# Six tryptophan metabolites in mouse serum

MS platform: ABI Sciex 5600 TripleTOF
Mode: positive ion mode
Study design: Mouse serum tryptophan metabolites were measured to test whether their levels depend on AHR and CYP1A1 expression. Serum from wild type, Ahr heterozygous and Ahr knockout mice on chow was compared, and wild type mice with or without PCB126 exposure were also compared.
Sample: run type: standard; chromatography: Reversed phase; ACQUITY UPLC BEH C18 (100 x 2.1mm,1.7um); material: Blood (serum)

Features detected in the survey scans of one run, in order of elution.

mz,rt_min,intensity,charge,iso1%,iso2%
527.296,11.01,1.3e2,-,-,-
235.131,11.01,9.3e1,-,-,-
353.161,11.01,9.0e1,-,-,-
219.174,11.01,8.9e1,-,-,-
234.097,11.01,7.3e1,-,-,-
813.618,11.01,6.5e1,-,-,-
215.088,11.01,6.5e1,-,-,-
158.095,11.01,6.3e1,-,-,-
178.122,11.01,5.8e1,-,-,-
341.157,11.01,5.4e1,-,-,-
169.084,11.01,5.2e1,-,-,-
183.074,11.01,4.8e1,-,-,-
253.140,11.05,1.1e2,-,-,-
277.214,11.05,5.8e1,-,-,-
205.085,11.05,5.8e1,-,-,-
233.151,11.10,2.7e2,-,-,-
193.158,11.10,2.1e2,-,-,-
265.141,11.10,5.1e1,-,-,-
199.095,11.10,4.1e1,-,-,-
373.219,11.14,3.3e2,1,30,-
395.168,11.14,1.1e2,-,-,-
441.150,11.18,9.6e1,-,-,-
332.211,11.18,7.7e1,-,-,-
139.988,11.18,7.0e1,-,-,-
203.103,11.18,5.8e1,-,-,-
335.125,11.22,6.3e2,-,-,-
162.075,11.22,4.8e2,-,-,-
116.069,11.22,2.7e2,-,-,-
329.159,11.22,2.5e2,-,-,-
114.970,11.22,2.3e2,-,-,-
245.078,11.22,2.2e2,-,-,-
812.605,11.22,2.0e2,-,-,-
358.201,11.22,1.9e2,-,-,-
171.992,11.22,1.4e2,-,-,-
125.986,11.22,1.4e2,-,-,-
223.095,11.22,1.4e2,-,-,-
221.152,11.22,1.3e2,-,-,-
239.129,11.22,1.2e2,-,-,-
191.104,11.22,1.1e2,-,-,-
239.164,11.22,1.1e2,-,-,-
87.936,11.22,9.7e1,-,-,-
273.110,11.22,9.4e1,-,-,-
237.147,11.22,8.0e1,-,-,-
425.309,11.22,7.1e1,-,-,-
169.121,11.22,6.7e1,-,-,-
137.963,11.22,5.4e1,-,-,-
102.091,11.22,4.1e1,-,-,-
526.292,11.27,3.4e2,-,-,-
294.170,11.27,1.8e2,-,-,-
72.081,11.27,3.6e1,-,-,-
447.293,11.31,3.7e2,-,-,-
783.574,11.31,2.3e2,-,-,-
272.097,11.31,1.2e2,-,-,-
156.042,11.31,1.1e2,-,-,-
249.146,11.31,8.8e1,-,-,-
109.100,11.31,8.1e1,-,-,-
253.909,11.31,7.0e1,-,-,-
110.008,11.31,6.2e1,-,-,-
140.067,11.35,8.2e2,1,9,-
413.267,11.35,5.8e2,-,-,-
208.943,11.35,3.5e2,-,-,-
261.109,11.35,3.5e2,-,-,-
366.139,11.35,2.1e2,-,-,-
271.090,11.35,2.1e2,-,-,-
71.929,11.35,1.9e2,-,-,-
128.970,11.35,1.4e2,-,-,-
177.091,11.35,1.4e2,-,-,-
167.916,11.35,1.3e2,-,-,-
343.175,11.35,1.2e2,-,-,-
387.235,11.35,8.9e1,-,-,-
367.211,11.35,8.3e1,-,-,-
154.966,11.35,7.1e1,-,-,-
390.255,11.35,6.4e1,-,-,-
212.880,11.35,6.4e1,-,-,-
153.092,11.35,4.0e1,-,-,-
53.844,11.40,1.9e2,-,-,-
204.100,11.40,1.6e2,-,-,-
417.164,11.40,1.6e2,-,-,-
481.259,11.40,1.5e2,-,-,-
171.099,11.40,1.5e2,-,-,-
101.963,11.40,1.4e2,-,-,-
84.959,11.40,1.2e2,-,-,-
361.232,11.40,1.1e2,-,-,-
235.129,11.40,1.0e2,-,-,-
97.954,11.40,7.2e1,-,-,-
186.117,11.40,4.5e1,-,-,-
261.131,11.44,1.4e2,-,-,-
236.165,11.48,2.1e2,-,-,-
253.106,11.48,1.4e2,-,-,-
295.150,11.48,1.1e2,-,-,-
184.885,11.48,8.3e1,-,-,-
171.992,11.48,8.3e1,-,-,-
209.115,11.48,8.0e1,-,-,-
135.926,11.48,7.8e1,-,-,-
520.133,11.48,7.6e1,-,-,-
96.960,11.53,5.6e2,-,-,-
186.956,11.53,4.8e2,-,-,-
275.889,11.53,2.8e2,-,-,-
307.152,11.53,2.6e2,-,-,-
403.185,11.53,2.0e2,-,-,-
